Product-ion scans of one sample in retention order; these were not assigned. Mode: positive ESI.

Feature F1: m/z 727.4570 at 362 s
90.9795 12
144.0221 7
174.9547 6
197.0210 5
200.9538 12
226.9482 9
229.0932 5
252.8744 20
254.9045 7
267.8334 5
315.1994 6
316.8755 8
320.8616 7
360.8084 5
365.7550 5
424.7238 5
430.8327 6
481.2072 4
490.7912 4
528.1904 7
589.2258 5
727.4589 100

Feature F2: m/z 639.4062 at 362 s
84.9655 8
128.9538 5
144.9348 6
155.0690 7
163.9005 6
184.0724 5
203.1279 5
228.8756 5
242.8430 6
253.0948 7
271.8965 5
275.8344 5
288.9910 5
324.1492 5
358.1517 5
460.0046 5
464.8355 5
473.2488 5
505.2588 10
553.2975 5
636.4542 5
639.4085 100

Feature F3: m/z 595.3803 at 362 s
140.9748 10
150.0763 8
184.8884 16
186.8883 5
200.9509 7
238.9316 4
287.1456 5
299.9969 5
311.2030 6
312.3209 4
315.1956 4
320.8654 14
326.8826 4
349.2687 7
367.2048 5
378.2184 4
392.9157 4
394.7903 4
395.2205 4
442.8828 4
579.1903 4
595.3806 100

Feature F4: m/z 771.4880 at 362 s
90.9770 22
144.1359 8
153.0608 10
155.1048 10
158.9637 43
195.0050 9
200.9506 10
226.9480 14
267.9763 9
302.0745 13
357.2819 22
358.2791 12
359.2872 11
362.9224 15
368.8859 16
433.2372 9
437.1905 15
445.2264 9
504.8562 9
574.2421 13
689.1960 11
771.4806 100

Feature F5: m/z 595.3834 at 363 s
119.0840 6
158.9662 3
177.0893 4
184.8903 7
185.8883 4
191.0335 4
196.0734 4
238.9341 3
252.8771 26
253.8806 6
254.8755 3
276.1143 4
310.3180 4
320.8580 5
321.0237 3
321.8619 7
409.1124 5
435.8228 3
572.7120 4
592.3190 3
592.4048 6
595.3809 100

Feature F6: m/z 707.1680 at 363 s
83.0624 11
184.8862 11
200.9514 18
201.9672 12
223.0637 10
227.9544 20
232.9086 9
238.9268 10
247.9920 11
264.1150 12
283.0383 12
328.8897 10
360.3293 9
368.8864 22
376.1877 12
432.8570 9
548.1143 12
578.7441 9
642.2307 9
644.0145 12
670.9119 9
707.1688 100

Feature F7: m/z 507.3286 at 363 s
128.9553 15
145.0751 11
184.8875 8
225.1102 8
247.0579 12
302.1557 9
302.8633 5
303.9063 10
322.8658 11
325.1653 9
335.1797 7
341.3106 7
346.7948 6
367.1896 8
382.3133 11
419.2431 13
421.2203 5
421.2554 11
423.2251 8
437.1873 8
505.3669 7
507.3262 100

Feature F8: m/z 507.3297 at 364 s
127.0360 16
128.9542 6
136.0863 7
155.0658 17
185.8952 9
197.1521 7
228.1439 6
242.8472 6
244.0644 8
285.8371 6
295.2817 6
301.2136 7
305.2071 7
315.1917 8
321.1660 11
327.1917 7
343.2143 9
347.7943 9
421.2394 10
435.2293 6
437.2634 11
507.3267 100

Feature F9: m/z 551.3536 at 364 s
87.9769 5
109.0638 4
158.9645 3
230.9263 8
239.2337 5
309.2158 5
340.2565 3
345.2402 4
353.9388 5
400.9979 4
405.0356 3
456.7905 3
506.2525 4
548.5031 3
549.3711 5
551.3571 100

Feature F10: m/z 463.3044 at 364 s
80.9475 9
83.0604 9
90.9812 26
113.0560 5
186.0776 7
191.0654 8
194.9837 9
203.1052 8
226.0461 6
231.1796 8
242.8415 7
284.1636 5
284.8137 8
296.2602 6
314.1041 10
337.1666 6
384.3069 7
397.2440 7
461.3117 5
463.3058 100

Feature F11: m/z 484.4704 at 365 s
88.0742 10
102.0925 18
128.9531 10
175.1175 16
184.8874 13
201.2045 10
218.2047 10
219.0940 12
228.2338 100
229.2401 23
246.2491 13
248.1965 11
253.7986 12
255.2321 51
256.2573 27
283.2639 100
284.2675 21
284.2951 14
311.3022 10
437.2669 30
438.2639 21
484.4755 57

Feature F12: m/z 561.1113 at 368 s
93.0705 47
95.0865 38
184.8941 100
216.9247 38
256.2614 35
284.8173 36
312.8262 38
320.8518 35
352.9126 34
355.2120 48
362.8479 29
384.7685 32
395.1188 31
414.8082 36
422.9999 27
496.9607 41
529.1038 32
558.9620 33
559.1141 44
559.3494 84
559.5217 27
561.1081 93

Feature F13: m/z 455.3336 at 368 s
164.9342 6
184.8895 24
194.9155 10
200.1622 9
211.0904 8
218.9208 6
219.0005 10
235.1360 4
243.8456 8
252.8737 9
252.9247 5
339.1511 6
343.2162 6
360.1335 7
387.2254 7
437.2161 4
453.2843 14
455.3344 100

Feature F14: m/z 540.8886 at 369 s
150.1355 11
158.9643 20
184.8902 46
199.0189 10
200.9519 100
206.9137 10
207.0370 10
225.0572 8
226.9480 22
227.8804 13
252.8815 15
256.2593 11
264.9251 10
275.2780 13
280.9194 8
283.2651 18
284.2788 10
311.2976 10
336.9268 10
360.0427 9
482.2782 14
503.1537 9

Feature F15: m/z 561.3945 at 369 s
158.9674 7
165.0928 9
175.0338 8
219.0218 6
239.0438 6
254.8719 6
258.2059 6
284.8174 8
286.8606 7
292.8692 7
304.8555 8
310.3109 6
348.7911 6
355.1656 6
357.1500 6
358.1446 7
425.2627 6
427.1846 6
440.8854 5
558.4781 8
559.7755 9
561.3999 100

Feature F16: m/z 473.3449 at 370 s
90.9750 4
153.0109 5
158.9639 4
168.0036 3
181.1165 4
187.0817 6
200.9529 22
203.0679 4
205.0467 4
250.0149 4
405.2039 4
453.2971 5
473.3451 100

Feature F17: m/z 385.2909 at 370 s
144.9920 3
150.0593 8
155.0840 6
158.9634 10
175.1358 5
184.8930 34
185.9021 8
341.2114 5
383.2627 7
385.2936 100

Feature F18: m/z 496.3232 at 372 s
83.0596 8
84.0636 9
90.9757 73
158.9653 100
184.8971 13
187.0003 7
209.0764 6
212.2317 6
226.9516 38
227.9540 7
241.2724 6
253.8812 7
284.7992 9
287.0931 7
346.7860 10
376.1587 8
391.0167 9
409.2689 7
428.2934 8
433.3383 9
437.2612 17
496.3296 71

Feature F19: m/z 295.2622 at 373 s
83.0512 7
90.9759 100
107.0902 14
158.9610 10
160.0955 13
168.1374 8
211.2151 10
253.1509 8
253.2058 7
257.1021 6
279.2195 9
293.0423 8
295.2640 67

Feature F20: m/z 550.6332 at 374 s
128.9527 8
184.8971 7
189.0125 9
210.0310 9
210.0488 12
243.0976 8
254.8917 9
255.0584 6
269.1034 6
284.8095 6
287.8611 9
330.2088 7
337.9498 11
344.2282 7
413.2692 7
437.2564 12
459.2103 8
485.3961 5
489.3375 6
531.4054 5
547.8521 9
550.6266 100

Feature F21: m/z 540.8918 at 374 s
90.9764 6
95.0866 7
113.0981 5
156.9865 5
158.9669 9
200.9531 100
201.9527 5
226.8722 6
226.9468 9
252.8768 6
256.2588 5
257.2665 12
284.8708 5
311.2966 15
312.2950 6
313.2990 5
320.8572 6
336.9221 11
367.7913 6
373.2011 6
383.3784 6
503.3266 5

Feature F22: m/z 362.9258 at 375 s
81.0719 7
82.9470 6
90.9772 100
91.0524 6
92.9788 6
96.9964 5
103.0578 5
127.0378 9
158.9627 49
162.9401 6
181.0794 10
184.8885 7
201.8690 3
202.9008 7
303.2266 7
306.0751 5
361.1458 7

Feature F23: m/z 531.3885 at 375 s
90.9777 33
122.0759 8
126.9699 5
127.0840 5
158.9659 18
200.9519 8
208.9675 5
226.9529 14
242.8468 6
283.2620 5
308.9078 5
321.0182 6
324.2159 6
336.9316 6
348.9415 5
376.1847 5
403.2610 5
420.1738 5
496.3236 6
529.3696 11
529.4221 6
531.3878 100

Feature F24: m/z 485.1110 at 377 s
80.9513 27
90.0725 40
90.9812 36
93.0702 33
158.9720 30
221.1156 16
226.9478 24
229.2448 29
278.9781 23
283.2303 19
283.2635 19
284.2649 23
284.8162 26
293.0796 30
311.1481 29
437.2680 76
438.2650 30
446.1425 24
481.2455 21
485.1144 100

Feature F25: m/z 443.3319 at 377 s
83.0859 7
90.9752 6
128.9527 5
143.0919 8
163.0751 7
174.9509 9
184.8883 8
201.1730 6
202.9015 8
242.8404 6
266.9566 10
274.1147 8
310.2011 5
310.8608 6
327.2281 6
329.0863 5
398.0118 8
426.3752 6
441.2228 8
441.3111 4
441.3451 5
443.3329 100

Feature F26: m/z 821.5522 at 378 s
90.9742 9
158.9687 18
162.9960 9
184.8934 7
200.9451 8
280.9146 7
284.9110 7
285.2405 7
302.9129 8
310.9298 9
336.9272 15
342.8160 7
345.0680 8
346.7979 9
362.9211 8
363.2508 7
378.8792 7
411.1988 9
412.8626 7
617.3431 8
691.3627 9
821.5519 100

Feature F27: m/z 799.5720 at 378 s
90.9773 22
158.9658 9
159.1254 11
184.8880 10
185.1297 9
200.9535 24
226.9619 25
252.8771 42
320.8683 60
338.8750 9
355.2242 12
355.2622 100
356.2625 13
373.2684 12
388.8551 21
394.8809 11
418.8106 9
490.0084 9
541.1312 12
578.6899 9
637.1710 10
796.5428 12

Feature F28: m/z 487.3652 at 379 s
80.9455 47
83.0596 35
90.9750 97
98.0350 36
128.9614 60
150.9296 61
158.9630 61
205.9859 32
215.0123 34
216.9244 100
217.0831 45
234.9192 26
252.8712 32
267.1237 40
284.2684 29
323.2196 41
335.1841 40
391.2540 32
427.2466 46
469.3108 37
483.2667 28
485.3403 41

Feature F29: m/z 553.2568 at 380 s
109.0993 2
145.1066 2
170.0719 2
173.0988 2
193.0823 2
211.0555 2
216.9238 3
263.2032 2
268.3001 2
285.1156 2
297.1242 2
298.3553 7
299.9697 2
419.1806 5
437.2622 2
438.2570 2
523.8182 2
529.2933 2
534.5986 2
550.6307 30
551.6334 25
553.2575 100

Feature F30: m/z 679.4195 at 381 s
90.9746 4
106.9629 6
147.0021 6
200.9518 100
204.0139 5
204.0529 4
226.9521 26
242.9397 5
268.8445 4
268.9363 9
336.9292 24
337.9375 5
338.9340 12
345.2473 6
350.2807 5
353.2685 25
473.0121 5
510.2384 5
605.3868 4
637.9313 7
677.3732 9
679.4180 38

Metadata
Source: Prevotella bivia
Instrument: maXis
This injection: medium: reinforced clostridial medium with bile salts; strain: Prevotella bivia DNF00650; time: 72 h anaerobic incubation; material: bacterial culture; method: polar C18 reverse phase, positive ESI, maXis Q-ToF; extract: methanol
Study: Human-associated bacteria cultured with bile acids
